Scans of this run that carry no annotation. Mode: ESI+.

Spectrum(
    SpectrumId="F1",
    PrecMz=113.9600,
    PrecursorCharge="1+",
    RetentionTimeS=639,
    Mz=np.array([55.9349,62.0242,71.0294,72.9374,80.0346,90.0009,90.9475,91.0010,91.9996,95.0601,96.0805,99.0061,100.0058,100.0244]),
    ab=np.array([9,4,100,20,25,18,8,21,4,4,8,10,5,5])
)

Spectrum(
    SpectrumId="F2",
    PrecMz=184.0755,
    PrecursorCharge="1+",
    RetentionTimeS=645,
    Mz=np.array([84.9599,86.0965,102.9703,113.9638,114.9564,115.9641,116.9721,117.9798,132.9669,133.9749,143.9970,161.9698,162.0076,184.0731]),
    ab=np.array([100,20,14,21,46,29,51,96,20,9,17,26,32,35])
)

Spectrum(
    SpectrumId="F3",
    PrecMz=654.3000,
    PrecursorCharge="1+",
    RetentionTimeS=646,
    Mz=np.array([66.9029,71.0861,86.0966,102.9641,146.9818,160.9972,166.8611,228.9431,313.2736,349.2437,459.2469,467.9848,518.3209,611.0685]),
    ab=np.array([5,5,33,5,100,5,5,6,45,5,47,5,56,6])
)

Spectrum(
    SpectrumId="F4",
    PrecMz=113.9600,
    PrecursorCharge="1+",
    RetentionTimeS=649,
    Mz=np.array([55.9350,62.0240,71.0295,71.9299,72.0811,72.9374,80.0346,90.0007,90.9477,91.0009,95.0604,96.0808,99.0061,100.0059]),
    ab=np.array([10,4,100,7,2,22,18,17,8,19,4,7,8,6])
)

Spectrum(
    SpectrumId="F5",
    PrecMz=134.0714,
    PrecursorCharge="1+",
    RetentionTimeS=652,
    Mz=np.array([52.9680,71.0297,84.9601,89.0020,90.0008,91.0009,92.9496,99.0060,100.0059,107.0859,119.9573,134.0712]),
    ab=np.array([3,4,17,6,45,14,11,27,4,3,5,100])
)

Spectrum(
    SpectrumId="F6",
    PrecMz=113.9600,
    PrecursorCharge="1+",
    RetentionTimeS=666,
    Mz=np.array([55.9349,62.0242,69.0703,71.0294,71.9296,72.0810,72.9373,80.0346,90.0009,90.9477,91.0009,96.0808,99.0063,100.0061]),
    ab=np.array([7,5,5,100,6,4,15,25,18,7,22,8,10,6])
)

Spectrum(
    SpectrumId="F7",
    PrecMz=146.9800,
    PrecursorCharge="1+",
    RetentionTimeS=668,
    Mz=np.array([64.9276,84.9598,105.9537,118.9677,122.0196,123.9645,124.0150,142.0255,146.9805]),
    ab=np.array([16,7,8,4,4,100,34,7,5])
)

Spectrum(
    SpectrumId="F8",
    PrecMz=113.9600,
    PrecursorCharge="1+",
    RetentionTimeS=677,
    Mz=np.array([55.9349,62.0242,71.0294,71.9296,72.9374,80.0346,81.9960,90.0008,90.9478,91.0010,96.0806,99.0062,100.0060,100.0245]),
    ab=np.array([5,5,100,6,18,18,3,19,7,23,7,8,6,4])
)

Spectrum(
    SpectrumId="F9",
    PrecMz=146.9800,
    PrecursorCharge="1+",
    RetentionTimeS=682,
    Mz=np.array([64.9277,84.9599,88.9528,97.0081,105.9540,118.9675,121.9661,122.0194,123.9645,124.0151,142.0255,146.9805]),
    ab=np.array([20,12,3,2,10,5,2,5,100,46,5,2])
)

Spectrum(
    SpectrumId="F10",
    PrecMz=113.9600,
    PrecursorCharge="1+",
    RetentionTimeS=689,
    Mz=np.array([55.9349,62.0243,71.0294,71.9296,72.9375,80.0346,90.0009,90.9475,91.0009,95.0606,96.0809,99.0060,100.0061,100.0243]),
    ab=np.array([6,5,100,5,15,18,13,7,18,4,6,12,6,3])
)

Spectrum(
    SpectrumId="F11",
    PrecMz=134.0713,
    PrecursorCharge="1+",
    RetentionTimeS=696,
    Mz=np.array([64.9277,71.0293,84.9597,89.0019,90.0009,91.0007,92.9494,99.0061,100.0062,102.9706,107.0492,107.0857,119.9569,134.0712]),
    ab=np.array([6,8,7,6,48,16,6,33,8,5,4,5,6,100])
)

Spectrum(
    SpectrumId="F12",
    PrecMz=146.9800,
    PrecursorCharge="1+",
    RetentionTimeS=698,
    Mz=np.array([64.9277,84.9599,88.9527,97.0077,105.9540,118.9675,122.0194,123.9644,124.0149,142.0259,146.9809]),
    ab=np.array([14,8,4,2,9,4,5,100,32,2,2])
)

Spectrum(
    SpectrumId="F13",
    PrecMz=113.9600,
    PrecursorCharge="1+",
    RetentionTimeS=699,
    Mz=np.array([55.9348,62.0241,71.0294,71.9296,72.0811,72.9374,79.0544,80.0345,90.0007,90.9477,91.0010,96.0809,99.0061,100.0058]),
    ab=np.array([6,5,100,6,4,16,4,19,17,8,21,5,13,8])
)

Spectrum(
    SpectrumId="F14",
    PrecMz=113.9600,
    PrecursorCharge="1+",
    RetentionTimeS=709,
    Mz=np.array([55.9349,62.0242,71.0294,71.9295,72.9374,79.0545,80.0345,90.0007,90.9476,91.0009,96.0806,99.0061,100.0057,100.0244]),
    ab=np.array([7,7,100,4,24,2,20,18,9,26,6,9,8,4])
)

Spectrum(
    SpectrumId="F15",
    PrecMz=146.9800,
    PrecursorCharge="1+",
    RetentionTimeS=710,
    Mz=np.array([64.9276,84.9599,105.9540,118.9679,123.9644,124.0150,142.0263]),
    ab=np.array([15,10,8,4,100,30,2])
)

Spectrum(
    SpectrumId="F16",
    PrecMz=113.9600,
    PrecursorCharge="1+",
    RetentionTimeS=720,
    Mz=np.array([55.9349,62.0241,71.0294,71.9296,72.0811,72.9374,73.0762,80.0346,90.0008,90.9478,91.0008,96.0807,99.0060,100.0056]),
    ab=np.array([9,5,100,6,5,25,4,21,18,10,20,5,12,9])
)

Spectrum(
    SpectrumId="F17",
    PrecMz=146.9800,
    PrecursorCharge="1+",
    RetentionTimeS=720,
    Mz=np.array([64.9277,84.9598,88.9527,105.9539,118.9674,122.0197,123.9644,124.0150,146.9808]),
    ab=np.array([17,9,2,9,3,3,100,29,4])
)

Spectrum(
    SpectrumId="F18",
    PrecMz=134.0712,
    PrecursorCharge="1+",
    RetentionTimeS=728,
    Mz=np.array([71.0294,84.9599,89.0021,90.0007,91.0006,92.9496,98.0070,99.0062,100.0061,107.0857,115.0742,119.9568,123.9644,134.0712]),
    ab=np.array([12,12,5,59,11,5,4,33,4,7,3,15,4,100])
)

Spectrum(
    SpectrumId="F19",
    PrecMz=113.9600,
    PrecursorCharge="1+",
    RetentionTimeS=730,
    Mz=np.array([55.9348,62.0242,71.0294,71.9294,72.9374,79.0546,80.0345,90.0008,90.9478,91.0008,96.0808,99.0062,100.0059,113.9638]),
    ab=np.array([6,5,100,7,21,3,24,17,10,24,5,9,7,3])
)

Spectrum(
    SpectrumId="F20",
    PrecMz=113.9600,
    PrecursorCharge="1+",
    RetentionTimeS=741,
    Mz=np.array([55.9349,62.0243,71.0294,71.9296,72.9374,79.0545,80.0345,90.0008,90.9477,91.0009,96.0806,99.0060,100.0059,100.0242]),
    ab=np.array([5,3,100,4,21,3,17,16,7,21,4,12,6,5])
)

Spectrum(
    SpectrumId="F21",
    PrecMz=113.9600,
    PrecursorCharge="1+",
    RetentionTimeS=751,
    Mz=np.array([55.9348,62.0242,71.0294,71.9296,72.9374,79.0544,80.0345,90.0008,90.9476,91.0008,96.0804,99.0059,100.0058,100.0244]),
    ab=np.array([6,6,100,6,22,3,18,19,10,18,6,10,9,4])
)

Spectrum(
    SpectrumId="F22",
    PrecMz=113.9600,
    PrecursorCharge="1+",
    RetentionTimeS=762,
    Mz=np.array([55.9349,62.0243,71.0294,71.9296,72.0810,72.9374,80.0346,90.0007,90.9476,91.0008,96.0807,99.0060,100.0058,113.9636]),
    ab=np.array([6,4,100,8,3,22,25,21,11,26,3,13,10,4])
)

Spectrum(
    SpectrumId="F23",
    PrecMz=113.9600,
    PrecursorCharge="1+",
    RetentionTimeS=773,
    Mz=np.array([55.9349,62.0242,71.0295,71.9297,72.9375,79.0545,80.0346,90.0008,90.9478,91.0009,96.0808,99.0061,100.0063,100.0244]),
    ab=np.array([6,4,100,6,20,3,22,16,8,21,3,11,6,3])
)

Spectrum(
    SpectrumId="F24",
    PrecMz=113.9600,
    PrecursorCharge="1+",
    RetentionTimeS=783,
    Mz=np.array([55.9349,62.0242,71.0294,71.9296,72.0811,72.9374,80.0346,90.0007,90.9478,91.0008,99.0060,100.0058,100.0244,113.9637]),
    ab=np.array([4,3,100,5,3,22,17,22,12,25,12,7,5,3])
)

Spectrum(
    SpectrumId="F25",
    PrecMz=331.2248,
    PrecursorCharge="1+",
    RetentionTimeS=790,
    Mz=np.array([61.9744,91.0541,149.0596,228.2104,285.8531,308.8687,331.2251]),
    ab=np.array([2,6,4,3,11,11,100])
)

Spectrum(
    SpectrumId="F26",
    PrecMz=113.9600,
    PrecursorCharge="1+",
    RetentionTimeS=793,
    Mz=np.array([55.9349,62.0242,71.0294,71.9295,72.0812,72.9374,80.0346,90.0008,90.9476,91.0009,91.9996,99.0059,100.0060,100.0244]),
    ab=np.array([5,4,100,5,3,22,18,23,9,21,4,12,7,6])
)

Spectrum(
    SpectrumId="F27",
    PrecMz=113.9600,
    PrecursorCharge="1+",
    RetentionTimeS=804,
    Mz=np.array([55.9349,62.0243,71.0294,71.9296,72.9374,80.0346,81.9959,90.0008,90.9477,91.0009,99.0061,100.0058,100.0244,113.9638]),
    ab=np.array([5,3,100,4,17,15,3,20,8,22,9,9,4,3])
)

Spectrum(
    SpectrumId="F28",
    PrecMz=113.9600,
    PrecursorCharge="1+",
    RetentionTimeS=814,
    Mz=np.array([55.9349,62.0243,71.0294,71.9297,72.9374,80.0345,90.0007,90.9477,91.0008,99.0061,100.0059,100.0243]),
    ab=np.array([4,5,100,5,17,20,21,8,28,14,8,6])
)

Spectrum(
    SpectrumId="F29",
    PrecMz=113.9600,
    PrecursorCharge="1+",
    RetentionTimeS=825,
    Mz=np.array([55.9349,62.0243,71.0295,71.9295,72.9374,80.0346,90.0008,90.9478,91.0008,99.0060,100.0060,100.0241]),
    ab=np.array([5,4,100,5,19,20,25,7,25,15,9,3])
)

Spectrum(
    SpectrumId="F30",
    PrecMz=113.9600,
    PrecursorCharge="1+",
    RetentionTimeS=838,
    Mz=np.array([55.9349,62.0242,71.0294,71.9297,72.0813,72.9375,73.0763,80.0346,90.0008,90.9478,91.0009,99.0061,100.0060,100.0244]),
    ab=np.array([4,5,100,4,3,19,3,18,23,11,24,12,10,3])
)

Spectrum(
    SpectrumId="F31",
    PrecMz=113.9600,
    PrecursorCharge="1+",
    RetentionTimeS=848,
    Mz=np.array([55.9349,62.0243,71.0294,71.9296,72.9374,80.0346,90.0008,90.9476,91.0008,99.0061,100.0060,100.0244]),
    ab=np.array([5,5,100,7,21,22,29,8,26,15,8,4])
)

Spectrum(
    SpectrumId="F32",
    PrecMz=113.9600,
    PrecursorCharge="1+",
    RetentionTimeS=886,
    Mz=np.array([55.9349,62.0243,71.0294,71.9297,72.9375,73.0764,80.0346,90.0008,90.9479,91.0008,96.0808,99.0061,100.0059,100.0243]),
    ab=np.array([5,5,100,5,15,3,19,28,7,24,4,14,12,5])
)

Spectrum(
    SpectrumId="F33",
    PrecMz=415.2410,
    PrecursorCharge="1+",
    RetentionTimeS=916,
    Mz=np.array([80.9480,119.0856,120.0887,135.0803,149.0117,177.0072,295.1936,313.2045,314.2078,331.2153,332.2192,348.8210,369.2296,415.2361]),
    ab=np.array([8,100,4,4,3,2,19,92,11,52,4,2,12,8])
)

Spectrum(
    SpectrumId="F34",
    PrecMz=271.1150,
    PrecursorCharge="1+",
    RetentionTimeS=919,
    Mz=np.array([60.0450,81.9477,84.9597,96.0055,97.0513,105.1318,130.1680,192.9134,230.1393,271.1151]),
    ab=np.array([7,6,10,6,6,6,6,8,8,100])
)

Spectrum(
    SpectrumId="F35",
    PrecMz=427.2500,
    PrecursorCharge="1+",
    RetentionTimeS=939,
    Mz=np.array([130.9491,139.0950,167.1039,212.8179,247.7440,301.1440,315.1192,371.0134,427.2477]),
    ab=np.array([5,7,10,6,7,7,14,6,100])
)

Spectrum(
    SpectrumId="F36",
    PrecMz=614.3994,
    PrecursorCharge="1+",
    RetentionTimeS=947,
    Mz=np.array([55.9348,72.9373,90.9478,151.9769,165.9715,255.0688,275.0728,277.0887,278.0957,291.1043,295.0989,332.1420,334.1589,335.1631]),
    ab=np.array([7,7,8,6,6,5,11,12,12,6,8,16,100,15])
)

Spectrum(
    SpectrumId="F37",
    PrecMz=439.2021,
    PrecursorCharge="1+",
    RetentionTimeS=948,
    Mz=np.array([89.0596,115.9795,131.9748,133.0859,192.0609,245.1499,256.0721,275.0720,278.0935,332.1420,334.1592,335.1602,336.0836,430.9833]),
    ab=np.array([9,7,8,5,5,6,6,11,9,11,100,6,5,6])
)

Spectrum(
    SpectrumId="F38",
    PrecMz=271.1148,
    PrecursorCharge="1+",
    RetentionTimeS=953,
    Mz=np.array([52.9948,57.0705,71.0855,84.9600,163.8927,181.0005,271.1154]),
    ab=np.array([4,5,7,6,5,6,100])
)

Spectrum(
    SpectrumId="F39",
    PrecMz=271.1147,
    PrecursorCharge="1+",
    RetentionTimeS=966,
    Mz=np.array([57.0704,121.1029,271.1151]),
    ab=np.array([4,4,100])
)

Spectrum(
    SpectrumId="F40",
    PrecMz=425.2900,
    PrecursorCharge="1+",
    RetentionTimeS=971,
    Mz=np.array([51.0639,77.9103,86.0968,90.9768,127.1439,158.9651,201.9281,284.3108,343.1961,425.2918]),
    ab=np.array([2,2,15,19,3,3,3,3,26,100])
)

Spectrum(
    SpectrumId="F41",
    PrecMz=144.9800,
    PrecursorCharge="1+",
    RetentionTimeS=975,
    Mz=np.array([59.0608,62.9294,81.0145,84.9598,85.0398,90.0196,103.9555,116.9718,118.9674,121.9661,122.0192,144.9822]),
    ab=np.array([3,16,4,5,7,2,10,3,3,100,2,4])
)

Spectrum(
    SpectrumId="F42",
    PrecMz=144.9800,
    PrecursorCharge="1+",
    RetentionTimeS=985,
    Mz=np.array([59.0608,62.9295,81.0145,84.9598,85.0397,103.9555,116.9719,118.9673,121.9662,144.9823]),
    ab=np.array([4,16,3,6,8,10,5,3,100,4])
)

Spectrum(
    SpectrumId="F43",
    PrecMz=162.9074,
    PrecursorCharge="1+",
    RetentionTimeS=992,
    Mz=np.array([84.9597,94.8576,105.0336,113.9641,121.0158,139.0274,139.9820,145.0640]),
    ab=np.array([100,22,94,35,22,42,100,23])
)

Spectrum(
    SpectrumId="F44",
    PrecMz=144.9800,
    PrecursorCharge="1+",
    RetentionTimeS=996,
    Mz=np.array([59.0609,62.9295,81.0145,84.9599,85.0398,103.9556,116.9720,118.9674,121.9663,144.9823]),
    ab=np.array([3,16,3,4,7,11,4,2,100,4])
)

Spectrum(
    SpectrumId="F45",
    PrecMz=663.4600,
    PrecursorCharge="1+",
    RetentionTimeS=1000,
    Mz=np.array([57.0704,70.0781,278.8589,327.0776,383.1417,425.0091,439.2032,440.2026,495.2651,551.3312,606.6246,607.3897]),
    ab=np.array([21,5,6,25,31,5,44,7,100,46,7,20])
)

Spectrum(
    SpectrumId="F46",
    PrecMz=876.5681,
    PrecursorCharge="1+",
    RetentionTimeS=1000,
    Mz=np.array([69.0704,86.0965,116.0865,146.9819,184.0734,246.2013,442.6975,645.7903,773.6921,788.9302,791.2123]),
    ab=np.array([4,38,4,100,33,6,5,7,6,7,6])
)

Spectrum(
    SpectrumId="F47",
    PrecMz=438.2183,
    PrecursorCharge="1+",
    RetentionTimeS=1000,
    Mz=np.array([55.9349,71.9296,72.9374,90.9478,113.9638,113.9760,131.9743,131.9864,141.9587,151.9765,159.9694,266.1685,310.1583,342.1509]),
    ab=np.array([29,13,33,29,56,16,18,16,100,19,92,15,51,13])
)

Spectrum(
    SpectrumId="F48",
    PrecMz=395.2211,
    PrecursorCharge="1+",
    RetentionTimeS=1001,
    Mz=np.array([116.9720,116.9843,145.0157,158.9954,173.0110,174.9900,177.0058,187.0260,189.0057,191.0205,203.0211,313.1664,331.1777,349.1880]),
    ab=np.array([29,20,20,29,46,56,32,17,56,17,20,49,100,58])
)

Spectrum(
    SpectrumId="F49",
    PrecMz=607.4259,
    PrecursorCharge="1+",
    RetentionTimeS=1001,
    Mz=np.array([55.9348,71.9294,72.9374,90.9477,113.9763,128.9634,129.9712,131.9869,142.0078,151.9767,185.9977,310.1585,329.1770,342.1509]),
    ab=np.array([82,38,62,88,58,28,61,58,31,62,38,100,74,31])
)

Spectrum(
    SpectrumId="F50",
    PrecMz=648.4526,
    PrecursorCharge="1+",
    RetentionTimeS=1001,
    Mz=np.array([55.9349,71.9296,72.9374,73.9452,90.9478,113.9763,129.9713,131.9868,133.9662,151.9767,185.9975,201.9922,310.1582,329.1773]),
    ab=np.array([61,28,66,22,70,42,42,45,28,41,28,22,100,52])
)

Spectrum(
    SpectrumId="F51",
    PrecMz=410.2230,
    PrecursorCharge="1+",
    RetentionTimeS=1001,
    Mz=np.array([55.9349,71.9296,72.9374,90.9477,113.9638,113.9765,129.9713,131.9743,131.9869,133.9663,151.9764,173.9977,188.0134,364.1914]),
    ab=np.array([31,15,36,35,100,17,19,36,18,17,28,13,15,41])
)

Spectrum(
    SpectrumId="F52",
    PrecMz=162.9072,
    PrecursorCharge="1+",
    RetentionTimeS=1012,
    Mz=np.array([60.9594,67.0503,70.0056,84.9597,105.0339,113.9638,115.9640,117.9794,121.0163,122.0719,138.9566,139.9817]),
    ab=np.array([23,20,18,50,100,40,25,25,51,38,23,37])
)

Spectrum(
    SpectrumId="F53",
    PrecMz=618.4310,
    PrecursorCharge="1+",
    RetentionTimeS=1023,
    Mz=np.array([55.9349,72.9375,90.9477,129.9709,133.9663,151.9770,238.0655,251.0732,252.0806,256.0750,269.0837,270.0913,334.1583,336.1746]),
    ab=np.array([33,24,27,17,16,32,31,25,36,31,18,22,33,100])
)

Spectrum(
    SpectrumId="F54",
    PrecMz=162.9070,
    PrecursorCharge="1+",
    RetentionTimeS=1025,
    Mz=np.array([84.9596,90.9766,91.9305,105.0336,113.9643,121.0160,122.0721,131.9745,139.0267,139.9820]),
    ab=np.array([22,51,14,89,17,100,16,16,91,24])
)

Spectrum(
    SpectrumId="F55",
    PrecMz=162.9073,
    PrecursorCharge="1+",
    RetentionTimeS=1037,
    Mz=np.array([84.9598,90.9767,105.0337,113.9640,121.0164,139.0269,139.9821]),
    ab=np.array([16,19,100,17,62,93,35])
)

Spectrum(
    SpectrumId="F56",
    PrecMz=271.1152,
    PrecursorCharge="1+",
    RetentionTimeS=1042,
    Mz=np.array([57.0704,71.0858,76.0834,85.1015,95.0857,139.1125,191.9961,209.2029,245.0237,253.2917,271.1147]),
    ab=np.array([8,8,4,9,5,4,8,5,5,5,100])
)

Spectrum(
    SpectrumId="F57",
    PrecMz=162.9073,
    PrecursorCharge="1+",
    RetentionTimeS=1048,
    Mz=np.array([84.9598,91.0020,105.0338,113.9632,114.0274,121.0162,122.0718,139.0267,154.1275]),
    ab=np.array([27,17,81,29,17,76,27,100,22])
)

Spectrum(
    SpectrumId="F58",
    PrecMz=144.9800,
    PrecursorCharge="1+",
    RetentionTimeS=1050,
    Mz=np.array([59.0608,62.9294,85.0397,103.9556,116.9720,121.9662,144.9822]),
    ab=np.array([2,16,6,10,3,100,4])
)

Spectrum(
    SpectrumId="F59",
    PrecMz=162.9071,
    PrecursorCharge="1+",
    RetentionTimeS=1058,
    Mz=np.array([64.9936,83.9699,90.9769,101.9414,105.0340,117.9812,121.0168,122.0715,139.0269]),
    ab=np.array([16,17,25,19,75,18,42,30,100])
)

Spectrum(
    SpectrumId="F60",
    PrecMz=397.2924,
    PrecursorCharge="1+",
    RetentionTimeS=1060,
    Mz=np.array([158.9654,184.0733,262.2524,393.8474,397.2917]),
    ab=np.array([5,26,6,6,100])
)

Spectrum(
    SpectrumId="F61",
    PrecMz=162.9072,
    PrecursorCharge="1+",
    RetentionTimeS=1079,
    Mz=np.array([51.0504,63.9120,90.9768,105.0337,121.0165,122.0715,122.0842,139.0271]),
    ab=np.array([18,18,22,98,100,24,33,74])
)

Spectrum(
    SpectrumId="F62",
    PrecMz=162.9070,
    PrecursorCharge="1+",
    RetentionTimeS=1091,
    Mz=np.array([90.9764,105.0336,116.9723,120.9744,121.0163,121.0763,128.1501,139.0271,139.9827]),
    ab=np.array([33,94,24,20,100,21,24,97,24])
)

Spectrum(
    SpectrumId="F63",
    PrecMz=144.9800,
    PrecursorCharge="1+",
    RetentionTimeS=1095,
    Mz=np.array([59.0609,62.9295,85.0398,103.9556,121.9662,144.9822]),
    ab=np.array([2,14,5,10,100,4])
)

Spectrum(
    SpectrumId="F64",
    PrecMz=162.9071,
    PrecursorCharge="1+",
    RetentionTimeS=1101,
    Mz=np.array([99.9973,105.0333,113.9639,121.0160,122.0714,139.0269]),
    ab=np.array([21,76,26,100,23,78])
)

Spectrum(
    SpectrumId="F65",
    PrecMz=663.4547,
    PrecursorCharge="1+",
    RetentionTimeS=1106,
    Mz=np.array([57.0704,209.8264,312.3000,327.0780,331.9440,383.1420,439.2033,440.2108,444.9062,495.2651,496.2686,533.1984,551.3250,607.3908]),
    ab=np.array([28,5,5,26,6,43,69,11,6,100,8,5,33,18])
)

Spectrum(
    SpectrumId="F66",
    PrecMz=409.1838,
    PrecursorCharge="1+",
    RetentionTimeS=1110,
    Mz=np.array([57.0703,59.9908,89.0423,116.0528,128.1426,172.1156,173.1183,184.0734,204.0874,264.2679,367.3651]),
    ab=np.array([41,15,2,67,2,100,3,18,19,8,2])
)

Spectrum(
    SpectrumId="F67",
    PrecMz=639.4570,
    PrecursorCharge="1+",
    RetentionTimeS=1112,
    Mz=np.array([65.0266,139.8223,154.8730,180.2271,204.7816,340.8974,359.2151,361.2331,639.4559]),
    ab=np.array([5,6,5,6,6,7,13,100,12])
)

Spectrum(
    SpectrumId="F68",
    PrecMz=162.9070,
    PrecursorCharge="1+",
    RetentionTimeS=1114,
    Mz=np.array([51.0591,90.9768,105.0336,113.9633,121.0163,122.0712,139.0268]),
    ab=np.array([12,31,68,20,99,21,100])
)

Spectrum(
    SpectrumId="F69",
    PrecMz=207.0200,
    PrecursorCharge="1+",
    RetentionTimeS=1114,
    Mz=np.array([80.9480,84.9599,115.9641,124.0872,125.9862,133.9748,143.9969,148.0870,149.0602,165.1135,165.9913,166.0978,184.0016,190.0977]),
    ab=np.array([8,18,100,5,6,29,9,9,3,20,10,7,13,5])
)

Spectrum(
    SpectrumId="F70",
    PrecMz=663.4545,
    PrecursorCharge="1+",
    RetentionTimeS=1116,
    Mz=np.array([57.0704,218.0615,327.0786,383.1401,439.2019,440.2057,495.2656,496.2656,542.0955,551.3276,607.3881]),
    ab=np.array([34,7,30,42,51,7,100,10,7,30,19])
)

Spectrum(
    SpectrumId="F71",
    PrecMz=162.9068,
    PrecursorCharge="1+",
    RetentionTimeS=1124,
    Mz=np.array([61.0334,64.9173,90.9766,105.0334,113.9634,117.9792,121.0164,122.0714,134.0709,139.0267]),
    ab=np.array([12,14,44,56,18,13,100,24,13,80])
)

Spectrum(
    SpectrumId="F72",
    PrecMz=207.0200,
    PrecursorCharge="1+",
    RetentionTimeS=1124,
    Mz=np.array([80.9480,84.9598,102.9701,115.9641,124.0871,133.9747,143.9969,148.0865,149.0596,156.9909,165.1137,165.9911,166.0976,184.0016]),
    ab=np.array([6,20,3,100,3,31,6,7,5,5,25,11,8,13])
)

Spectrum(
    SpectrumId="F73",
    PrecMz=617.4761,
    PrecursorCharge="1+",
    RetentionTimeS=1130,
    Mz=np.array([80.0084,142.9160,155.9773,181.1218,209.1363,325.7049,339.2513,395.7619,617.4778]),
    ab=np.array([6,7,7,7,7,8,36,8,100])
)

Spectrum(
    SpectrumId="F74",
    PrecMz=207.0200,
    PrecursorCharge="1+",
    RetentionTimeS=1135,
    Mz=np.array([80.9478,83.0604,84.9598,115.9641,116.9719,124.0870,133.9746,143.9966,148.0871,165.1136,165.9913,166.0975,184.0014,190.0979]),
    ab=np.array([6,5,16,100,6,8,33,6,10,23,7,9,15,5])
)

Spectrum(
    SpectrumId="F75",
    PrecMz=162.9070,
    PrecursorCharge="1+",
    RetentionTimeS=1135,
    Mz=np.array([55.9951,90.9767,105.0335,108.0696,121.0164,122.0708,125.0153,139.0268]),
    ab=np.array([12,27,58,14,100,23,14,94])
)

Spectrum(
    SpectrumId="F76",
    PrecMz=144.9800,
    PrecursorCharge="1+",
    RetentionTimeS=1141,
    Mz=np.array([62.9295,85.0398,103.9556,121.9662,144.9822]),
    ab=np.array([16,4,11,100,4])
)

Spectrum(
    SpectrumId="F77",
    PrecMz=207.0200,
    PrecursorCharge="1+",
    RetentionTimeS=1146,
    Mz=np.array([80.9482,83.0606,84.9599,115.9641,116.9723,124.0873,133.9747,148.0872,149.0600,165.1137,165.9910,166.0979,184.0022,190.0983]),
    ab=np.array([5,2,12,100,3,8,27,9,3,32,9,8,10,3])
)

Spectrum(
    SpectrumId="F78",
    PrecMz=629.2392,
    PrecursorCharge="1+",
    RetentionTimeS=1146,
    Mz=np.array([73.0470,91.0575,167.0553,223.0641,225.0426,285.0092,286.0102,299.0616,331.1028,332.1056,343.1034,355.0703,356.0701,359.0305]),
    ab=np.array([16,38,7,14,11,21,7,14,100,10,29,28,13,7])
)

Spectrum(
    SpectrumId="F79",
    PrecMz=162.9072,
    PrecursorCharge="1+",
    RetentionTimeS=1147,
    Mz=np.array([57.8949,90.9769,105.0337,113.9643,121.0163,122.0709,139.0267,143.9548]),
    ab=np.array([12,32,20,15,100,17,81,13])
)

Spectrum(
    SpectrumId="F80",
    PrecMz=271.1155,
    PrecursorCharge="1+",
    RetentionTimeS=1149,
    Mz=np.array([50.9029,51.0052,124.0869,135.0028,149.1796,271.1150]),
    ab=np.array([2,2,5,6,3,100])
)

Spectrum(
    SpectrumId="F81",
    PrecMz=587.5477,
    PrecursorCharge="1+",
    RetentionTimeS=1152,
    Mz=np.array([56.0655,65.9510,87.9755,94.9068,128.0782,131.9815,150.9135,232.2632,241.0274,299.1395,300.1420,301.1451,439.7076,587.5485]),
    ab=np.array([5,5,6,6,7,6,7,7,7,12,60,40,7,100])
)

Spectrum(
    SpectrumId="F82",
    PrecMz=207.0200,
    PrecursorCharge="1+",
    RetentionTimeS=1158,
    Mz=np.array([80.9480,83.0607,84.9601,115.9641,116.9724,124.0875,133.9747,143.9976,148.0870,156.9913,165.1137,165.9920,166.0986,184.0014]),
    ab=np.array([12,7,8,100,3,7,32,3,9,2,26,6,7,12])
)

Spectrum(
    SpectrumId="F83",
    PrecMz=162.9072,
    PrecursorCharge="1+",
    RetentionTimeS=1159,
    Mz=np.array([61.0096,90.9766,105.0340,105.0708,112.9484,113.9638,121.0165,122.0713,139.0270]),
    ab=np.array([17,76,32,18,17,19,77,65,100])
)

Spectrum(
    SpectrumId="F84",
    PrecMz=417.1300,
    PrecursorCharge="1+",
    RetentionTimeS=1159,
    Mz=np.array([64.9782,73.8988,90.9769,119.0856,120.0888,196.9747,214.9848,219.9904,238.0009,295.7164,327.8116]),
    ab=np.array([8,7,14,37,14,58,15,100,16,6,7])
)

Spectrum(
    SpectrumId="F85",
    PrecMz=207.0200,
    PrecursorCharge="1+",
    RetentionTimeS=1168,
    Mz=np.array([58.0656,80.9480,84.9598,115.9641,116.9719,124.0871,133.9747,148.0866,156.9908,165.1135,165.9911,166.0977,184.0013,190.0970]),
    ab=np.array([2,10,7,100,5,6,29,9,2,21,9,8,11,7])
)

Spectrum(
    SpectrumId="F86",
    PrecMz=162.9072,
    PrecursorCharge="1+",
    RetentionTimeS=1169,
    Mz=np.array([62.8995,90.9766,105.0333,105.0710,113.9637,119.1410,121.0160,122.0714,136.0878,139.0266]),
    ab=np.array([10,74,54,14,25,12,100,21,19,69])
)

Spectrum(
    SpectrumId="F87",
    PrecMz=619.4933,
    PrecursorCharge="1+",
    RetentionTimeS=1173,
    Mz=np.array([69.0235,164.9203,219.0476,339.2508,340.2530,368.3629,619.4930]),
    ab=np.array([4,18,5,100,8,5,47])
)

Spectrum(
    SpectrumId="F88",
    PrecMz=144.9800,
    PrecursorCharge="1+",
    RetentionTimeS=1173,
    Mz=np.array([59.0608,62.9294,85.0397,103.9555,121.9661,144.9821]),
    ab=np.array([2,16,3,10,100,4])
)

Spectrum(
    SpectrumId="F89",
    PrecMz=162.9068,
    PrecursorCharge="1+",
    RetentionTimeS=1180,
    Mz=np.array([76.0782,90.9768,105.0341,110.9007,121.0163,121.0764,122.0718,132.9907,139.0273]),
    ab=np.array([11,100,17,14,97,17,66,16,93])
)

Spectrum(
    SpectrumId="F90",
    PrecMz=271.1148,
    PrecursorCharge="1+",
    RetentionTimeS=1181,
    Mz=np.array([108.1302,135.0028,148.0866,225.1097,226.8968,230.1400,271.1149]),
    ab=np.array([2,5,3,3,3,5,100])
)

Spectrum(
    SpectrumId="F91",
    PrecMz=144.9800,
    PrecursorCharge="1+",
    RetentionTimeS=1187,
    Mz=np.array([62.9295,85.0398,103.9556,121.9662,144.9822]),
    ab=np.array([16,2,11,100,4])
)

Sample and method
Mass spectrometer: Q-Exactive plus
Run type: standard
Material: NIST standard mixture
Method: MS1 resolution 17K, TOP8
Dose: 0.25 relative concentration
Dataset: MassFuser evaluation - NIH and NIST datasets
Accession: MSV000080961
